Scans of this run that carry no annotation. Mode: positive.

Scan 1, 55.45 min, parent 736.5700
184.043 100
185.030 31
186.040 13

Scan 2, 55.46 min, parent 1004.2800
969.130 100
431.187 14
433.085 14
505.227 13
432.128 13
507.206 9
283.077 9
357.146 8
373.114 8
986.354 7
506.191 7
281.067 6
504.223 5
430.201 5

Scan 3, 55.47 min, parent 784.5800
724.627 100
725.572 54
184.078 41
600.602 14
723.767 11
601.591 8

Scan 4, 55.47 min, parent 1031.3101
357.113 100
968.240 68
430.255 58
505.197 52
432.231 51
506.164 47
358.074 43
431.177 41
282.217 38
507.271 35
342.095 24
433.282 24
952.226 23
281.264 23

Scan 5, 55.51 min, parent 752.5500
611.553 100
365.249 15
364.242 11
734.600 10
391.266 9
388.268 8
366.243 7
392.290 6
390.263 6
389.272 5
612.222 5

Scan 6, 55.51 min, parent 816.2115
184.073 100
674.520 23
164.008 14
675.528 12
120.966 11
652.537 6
185.077 5

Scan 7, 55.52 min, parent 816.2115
772.516 100
674.541 76
631.570 55
773.534 52
757.571 46
675.555 43
184.004 36
756.581 12
630.684 10
797.746 8
673.698 8
692.501 8
798.649 6
629.751 6

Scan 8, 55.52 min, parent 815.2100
184.073 100
673.516 86
674.520 39
164.008 36
120.966 27
651.534 20
652.535 12
771.493 8
185.077 7
186.078 4

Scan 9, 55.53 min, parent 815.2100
771.539 100
673.528 71
772.521 44
674.536 36
630.594 26
629.625 18
183.956 14
755.541 11
691.583 7
756.509 6
692.513 5
797.641 4

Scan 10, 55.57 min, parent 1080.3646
1062.791 100
1061.813 52
1063.926 47
866.366 35
1037.008 34
737.222 33
1045.907 29
551.649 28
729.762 26
798.808 25
1021.914 24
1049.358 22
540.595 20
1005.747 20

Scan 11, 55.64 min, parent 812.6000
184.035 100
627.601 43
184.989 25
185.968 8
671.636 5

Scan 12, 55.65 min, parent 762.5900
184.073 100
185.077 24
186.077 10

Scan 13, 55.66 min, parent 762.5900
183.995 100
185.008 28
186.011 10

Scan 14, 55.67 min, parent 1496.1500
761.616 100
735.595 78
762.603 56
760.642 55
734.604 51
736.608 43
749.687 15
775.669 14
1437.195 10
776.682 8
750.676 7
774.741 7
748.713 6
918.759 6

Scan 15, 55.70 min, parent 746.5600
605.618 100
183.982 41
577.596 24
703.507 16
604.603 11
603.578 8

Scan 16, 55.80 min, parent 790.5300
649.516 100
184.073 57
164.008 41
747.494 31
627.534 19
120.966 14
790.535 13
185.077 7
186.077 6
341.305 5

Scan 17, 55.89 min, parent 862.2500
184.019 100
371.085 39
445.130 39
429.072 28
355.044 26
341.052 13
844.688 13
267.027 11
519.147 9
184.956 9
760.708 6
677.640 6
843.614 6
775.609 5

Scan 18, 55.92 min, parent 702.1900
237.079 100
239.076 31
238.079 27

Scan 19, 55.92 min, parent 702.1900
237.013 100
239.034 44
238.015 34
311.055 14
313.058 9
312.063 8
207.057 7
357.074 7
387.156 6
385.183 6
561.513 6
431.145 5
355.199 4

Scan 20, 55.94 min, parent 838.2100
183.999 100
447.113 53
653.604 42
373.111 40
431.093 34
652.686 30
448.153 29
449.131 27
357.068 26
371.080 22
343.073 20
432.118 18
372.085 18
375.118 17

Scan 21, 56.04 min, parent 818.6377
760.626 100
677.572 44
184.017 16
633.698 11
800.670 6
775.613 5

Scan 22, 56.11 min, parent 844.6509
703.577 100
659.628 59
184.060 29
786.595 28
826.659 28
785.519 10
784.871 8
661.626 4

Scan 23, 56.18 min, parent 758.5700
184.024 100
698.568 36
699.526 25
697.656 4

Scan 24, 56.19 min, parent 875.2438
856.684 100
815.536 78
857.638 70
816.503 68
184.065 50
292.098 48
690.723 43
814.732 41
689.677 27
506.455 23
692.598 22
601.489 17
691.618 16
575.426 15

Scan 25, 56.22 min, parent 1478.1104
744.604 100
760.678 66
718.591 59
734.551 37
732.618 20
917.668 14
774.868 12
762.944 11
748.664 11
943.749 10
869.030 6
761.587 6
745.601 5
736.475 5

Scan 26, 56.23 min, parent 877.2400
504.410 100
817.629 90
478.333 81
859.818 74
560.265 69
760.559 65
816.679 61
299.966 57
858.793 55
818.610 42
834.776 39
578.739 36
841.710 36
638.105 32

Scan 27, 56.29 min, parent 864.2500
815.300 100
355.048 97
184.016 73
782.683 51
445.209 43
829.348 38
429.214 34
577.430 33
371.119 25
373.168 25
447.196 25
431.246 22
679.756 21
503.127 21

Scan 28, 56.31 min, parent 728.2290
587.591 100
364.269 40
365.266 32
366.297 12
669.582 11
709.623 8
710.653 8
363.254 7
586.631 5
390.319 4

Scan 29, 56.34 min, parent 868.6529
810.691 100
683.732 58
850.586 23
809.604 17
851.546 11
811.816 9
808.725 9
819.553 7
373.220 5
685.539 4
682.723 4

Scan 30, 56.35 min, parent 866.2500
184.073 100
185.077 15
262.051 11
186.079 8
104.107 5
207.998 4

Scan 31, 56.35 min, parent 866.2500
817.275 100
356.991 76
355.050 66
806.588 62
783.661 59
848.728 53
847.687 47
807.638 47
447.055 46
681.685 42
784.674 41
831.351 39
355.968 39
431.080 33

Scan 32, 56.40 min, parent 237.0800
116.968 100
195.036 59
237.080 50
134.979 9
223.064 7

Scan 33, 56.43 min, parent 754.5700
390.308 100
391.311 71
389.305 49
571.467 40
146.982 33
184.073 17
695.448 16
549.484 16
365.263 14
364.261 11
366.266 8
267.287 8
266.283 6
95.085 5

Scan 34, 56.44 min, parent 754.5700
365.289 100
364.303 79
366.272 51
390.316 48
736.619 40
391.327 39
613.608 32
695.564 22
389.337 21
392.285 4

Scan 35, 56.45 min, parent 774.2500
731.508 100
390.238 25
649.539 24
445.087 18
371.054 18
183.984 16
633.539 13
650.549 12
355.042 11
651.625 8
429.063 8
386.240 8
756.593 8
714.561 7

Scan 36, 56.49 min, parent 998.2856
963.316 100
429.161 76
281.042 46
371.137 43
503.144 40
980.857 36
355.137 33
979.916 32
938.696 28
370.397 24
478.304 24
962.016 23
577.118 21
947.010 19

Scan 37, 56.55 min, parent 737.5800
183.989 100
185.012 40
186.017 32
186.995 5

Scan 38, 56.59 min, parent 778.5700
393.336 100
392.325 70
390.319 65
760.655 54
394.331 54
386.321 33
389.361 25
387.315 23
637.630 23
385.310 17
184.121 6
759.657 6
391.321 5

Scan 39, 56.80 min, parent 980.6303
962.747 100
503.128 92
429.083 88
281.028 56
355.074 51
963.671 43
619.359 23
786.726 20
369.186 20
948.760 20
679.672 19
921.529 17
929.036 16
944.939 15

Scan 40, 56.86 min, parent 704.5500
365.255 100
364.277 69
366.227 61
686.593 43
340.304 28
391.281 23
341.291 19
392.258 17
339.280 16
184.005 15
390.267 13
314.252 4

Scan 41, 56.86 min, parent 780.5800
184.073 100
146.982 16
390.309 16
104.107 13
597.483 12
391.312 11
389.305 8
575.499 8
132.102 6

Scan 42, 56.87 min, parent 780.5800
391.278 100
390.297 85
392.284 46
762.614 34
721.554 26
389.311 18
184.016 10
639.624 8
394.286 7
393.294 7
761.706 5
395.264 4

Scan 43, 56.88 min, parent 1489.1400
969.804 100
786.669 86
770.685 48
1430.052 46
771.743 35
782.631 33
872.626 30
703.441 29
756.802 28
604.680 28
702.497 27
927.709 25
719.734 22
812.526 20

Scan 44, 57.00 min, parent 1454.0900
184.073 100
1298.119 13
185.076 10
125.000 8
320.073 4

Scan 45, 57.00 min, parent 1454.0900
735.667 100
719.716 88
718.672 72
734.760 63
720.615 60
736.734 52
733.735 19
1395.378 17
918.837 14
732.754 13
1394.699 9
706.411 9
902.814 8
901.828 7

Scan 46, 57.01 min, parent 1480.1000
761.805 100
719.711 71
718.702 66
732.720 61
760.869 58
746.712 51
720.678 50
762.675 44
734.682 32
748.852 21
775.661 16
1421.255 16
918.685 16
776.708 14

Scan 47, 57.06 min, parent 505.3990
487.434 100
447.436 55
283.003 36
488.282 36
281.047 32
460.312 32
417.144 30
446.218 19
461.566 14
407.431 12
469.449 11
364.372 10
282.127 10
489.133 10

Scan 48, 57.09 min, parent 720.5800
184.012 100
185.004 25
186.019 11
479.359 5
480.382 5

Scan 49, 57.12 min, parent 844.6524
659.723 100
786.650 64
682.760 27
183.991 26
703.698 21
826.807 17
785.616 11
801.586 8
784.712 7
603.342 4
809.721 4

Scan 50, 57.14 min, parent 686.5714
266.284 100
267.288 93
268.291 12
292.300 11
293.303 10
184.073 6

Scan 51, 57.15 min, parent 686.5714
267.253 100
266.255 79
431.087 73
237.049 57
371.210 41
429.112 40
430.091 30
668.630 30
669.577 29
355.085 23
545.545 18
523.497 14
313.257 14
268.291 14

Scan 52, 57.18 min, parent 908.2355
355.070 100
359.029 44
285.010 36
299.062 30
341.018 26
281.051 23
305.981 14
223.063 13
149.045 12
225.043 10
429.087 8
267.000 7
184.074 4

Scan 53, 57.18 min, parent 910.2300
355.070 100
357.067 72
359.028 48
285.009 45
356.070 45
281.052 33
299.061 30
149.044 26
341.015 24
361.026 23
343.017 18
184.072 18
287.005 18
223.063 18

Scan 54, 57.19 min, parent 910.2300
447.093 100
371.063 97
445.094 80
355.058 74
341.010 61
446.084 54
373.138 53
357.037 52
429.064 49
372.114 48
431.095 43
356.034 42
280.989 41
430.138 38

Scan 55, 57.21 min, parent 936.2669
445.198 100
429.171 88
355.156 86
371.139 82
918.917 78
341.017 66
918.014 59
267.029 51
876.708 38
729.064 36
300.187 35
872.780 33
281.133 31
519.171 25

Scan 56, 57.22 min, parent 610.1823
355.070 100
285.010 30
221.084 28
299.062 20
149.045 17
281.051 16
239.095 15
400.985 12
415.037 9
418.995 7
266.999 5
344.977 5

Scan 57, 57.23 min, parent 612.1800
357.068 100
355.070 64
356.071 39
221.084 25
149.045 15
285.010 13
299.062 13
417.034 11
239.095 11
281.051 10
287.007 10
402.982 10
301.059 10
223.081 9

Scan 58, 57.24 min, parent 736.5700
184.073 100
185.077 25
186.077 11

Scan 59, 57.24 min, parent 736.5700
184.016 100
185.022 27
186.023 12

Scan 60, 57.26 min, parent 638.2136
519.028 100
621.268 63
429.103 52
581.270 47
582.269 40
620.587 39
619.544 33
355.023 31
283.322 27
311.273 20
310.312 19
309.323 19
305.210 13
284.251 13

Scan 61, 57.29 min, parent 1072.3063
1038.337 100
355.165 34
356.164 24
1037.364 23
429.177 22
430.159 22
504.263 17
341.120 16
281.077 14
503.242 13
445.127 12
371.200 12
578.209 10
282.071 9

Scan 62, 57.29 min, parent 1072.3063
1037.185 100
355.053 49
429.080 33
503.025 32
281.000 16
445.150 13
340.982 11
371.053 10
1035.987 8
577.239 8

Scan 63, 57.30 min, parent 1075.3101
1040.277 100
1039.153 19
431.102 14
357.118 14
358.079 10
505.280 9
355.185 9
356.145 8
1024.327 8
429.142 7
281.202 7
506.148 7
267.821 7
371.179 6

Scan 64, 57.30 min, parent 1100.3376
355.047 100
1038.262 63
429.151 60
503.134 54
356.016 47
430.075 33
281.111 30
504.123 28
445.178 26
372.170 22
371.120 21
340.973 20
267.085 19
446.228 18

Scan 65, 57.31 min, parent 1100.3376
355.037 100
429.091 67
503.087 50
1037.310 46
281.051 37
340.994 34
445.128 25
371.128 23
577.177 17
1036.635 12
266.935 10
519.181 6
498.434 6
799.128 5

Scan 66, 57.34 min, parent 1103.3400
355.056 100
1040.437 91
431.169 89
357.127 81
430.112 70
281.116 68
505.315 60
356.140 60
429.057 54
1039.772 54
358.154 43
504.151 36
343.058 32
371.127 31

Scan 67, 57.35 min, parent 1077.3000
1042.290 100
1041.553 29
357.156 25
431.055 14
356.146 11
358.078 11
355.153 10
1025.995 9
432.220 9
506.177 9
283.068 7
447.177 7
507.093 6
374.097 6

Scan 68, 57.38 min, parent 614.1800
357.067 100
359.065 65
358.068 46
287.006 32
356.070 27
223.080 25
149.045 22
301.059 22
221.084 21
355.069 21
283.048 16
404.980 12
286.010 12
285.009 11

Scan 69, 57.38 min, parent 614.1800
357.078 100
359.080 70
358.084 45
356.100 26
355.076 21
581.162 10
597.112 7
283.042 5
373.184 5
223.051 4

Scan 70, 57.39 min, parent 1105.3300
1042.370 100
357.193 98
356.174 67
355.037 62
431.092 58
358.136 53
505.180 51
429.302 46
432.265 39
506.165 39
447.297 37
342.089 36
283.055 33
507.203 28

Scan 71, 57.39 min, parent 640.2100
622.256 100
355.134 84
307.367 65
583.551 64
283.277 61
251.195 58
521.130 52
594.660 50
357.192 46
623.312 42
311.295 29
563.311 28
607.376 23
501.561 22

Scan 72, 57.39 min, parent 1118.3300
613.802 100
632.803 43
631.703 31
956.017 29
1100.392 29
660.953 27
264.317 21
1103.233 21
1026.934 19
649.643 19
850.556 17
985.245 16
713.363 16
519.004 15

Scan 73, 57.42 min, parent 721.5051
184.073 100
186.077 34
185.077 32
187.081 8
495.242 4

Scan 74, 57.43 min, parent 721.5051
184.025 100
663.528 50
186.043 35
185.053 35
677.461 13
705.523 11
679.672 10
581.574 9
704.642 9
607.519 7
659.576 6
364.347 6
480.366 5
187.097 5

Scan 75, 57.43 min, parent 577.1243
355.074 100
221.044 84
415.171 68
281.073 47
489.108 35
559.632 35
558.682 35
264.289 32
265.250 20
295.136 10
239.204 10
267.241 5
546.688 5
237.293 4

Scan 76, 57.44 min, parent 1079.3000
1044.263 100
1043.289 24
357.165 20

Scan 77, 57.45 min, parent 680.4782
663.599 100
662.521 47
535.669 34
557.625 29
539.615 26
583.595 22
624.476 20
561.619 13
441.187 13
279.335 12
635.581 12
617.764 10
184.060 9
623.217 7

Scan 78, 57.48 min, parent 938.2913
429.107 100
889.356 63
903.243 61
355.031 56
888.606 18
371.070 17
341.006 16
445.142 15
503.104 12
281.050 10
519.200 9
651.181 7
295.058 5
919.921 5

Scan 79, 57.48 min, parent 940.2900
891.174 100
905.386 79
429.233 55
431.193 47
430.136 42
355.079 41
889.825 25
356.070 23
371.204 22
357.152 20
521.363 13
505.344 12
340.958 12
342.111 11

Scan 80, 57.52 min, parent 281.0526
263.167 100
245.226 17
221.075 15
235.247 15
253.111 12
207.125 8
239.027 8
169.131 7
265.179 6
183.213 5
223.150 5
217.122 5
151.087 5
181.120 4

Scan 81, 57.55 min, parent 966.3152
429.067 100
355.033 62
889.280 36
371.168 13
903.278 13
340.950 12
445.079 11
280.973 9
651.153 9
503.029 9
519.206 6
577.067 5

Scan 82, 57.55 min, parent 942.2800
431.117 100
893.415 78
907.325 50
892.807 50
429.237 33
891.484 32
618.933 32
523.268 31
892.166 29
507.256 27
283.035 24
358.138 24
637.432 23
357.074 22

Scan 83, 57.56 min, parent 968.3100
891.248 100
354.993 90
431.040 86
429.188 59
505.096 46
430.118 37
905.235 27
357.094 25
447.160 24
341.030 22
356.060 19
267.052 18
445.174 16
283.087 15

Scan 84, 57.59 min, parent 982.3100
964.357 100
922.314 96
429.199 61
868.753 55
503.801 47
786.788 47
422.187 38
964.970 34
734.169 33
685.108 31
798.979 29
924.778 26
760.626 25
477.488 20

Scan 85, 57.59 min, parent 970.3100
431.104 100
430.119 42
429.147 31
432.077 31
893.317 27
907.295 26
280.978 25
354.985 23
357.148 23
446.212 17
433.022 16
341.003 15
447.261 14
445.223 14

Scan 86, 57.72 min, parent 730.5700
589.593 100
391.287 34
392.291 27
390.281 20
712.613 17
365.277 17
393.292 12
366.271 12
364.252 9
394.291 8
340.285 8
339.262 6
341.272 5

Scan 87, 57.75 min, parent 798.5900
657.648 100
755.575 34
184.037 29
656.671 16
655.640 7
738.583 6
185.018 5
739.555 5

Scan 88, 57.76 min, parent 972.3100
895.334 100
431.193 88
909.262 79
433.150 76
953.898 73
357.098 43
432.169 39
894.329 37
358.065 32
447.212 30
430.166 30
429.129 25
445.087 25
281.100 24

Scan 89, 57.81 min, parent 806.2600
237.079 100
239.076 26
238.080 26
184.073 22
311.098 6

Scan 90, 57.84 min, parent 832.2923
184.073 100
649.515 68
146.982 32
237.078 26
773.509 12
355.069 9
627.536 8
221.087 6
510.194 5
648.564 4
665.238 4
105.070 4
595.441 4

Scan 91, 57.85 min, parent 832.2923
773.546 100
755.326 29
649.540 15
647.591 11
772.770 10
355.040 7
184.034 6
691.452 4

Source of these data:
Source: Mus musculus
Mass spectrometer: LTQ Orbitrap Velos
Study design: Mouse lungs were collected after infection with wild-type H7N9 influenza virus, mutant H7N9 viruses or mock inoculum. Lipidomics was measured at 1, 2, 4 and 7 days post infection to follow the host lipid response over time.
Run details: time: 2 days; method: lipidomics LC-MS/MS positive mode, LTQ Orbitrap Velos; material: lung
Dataset: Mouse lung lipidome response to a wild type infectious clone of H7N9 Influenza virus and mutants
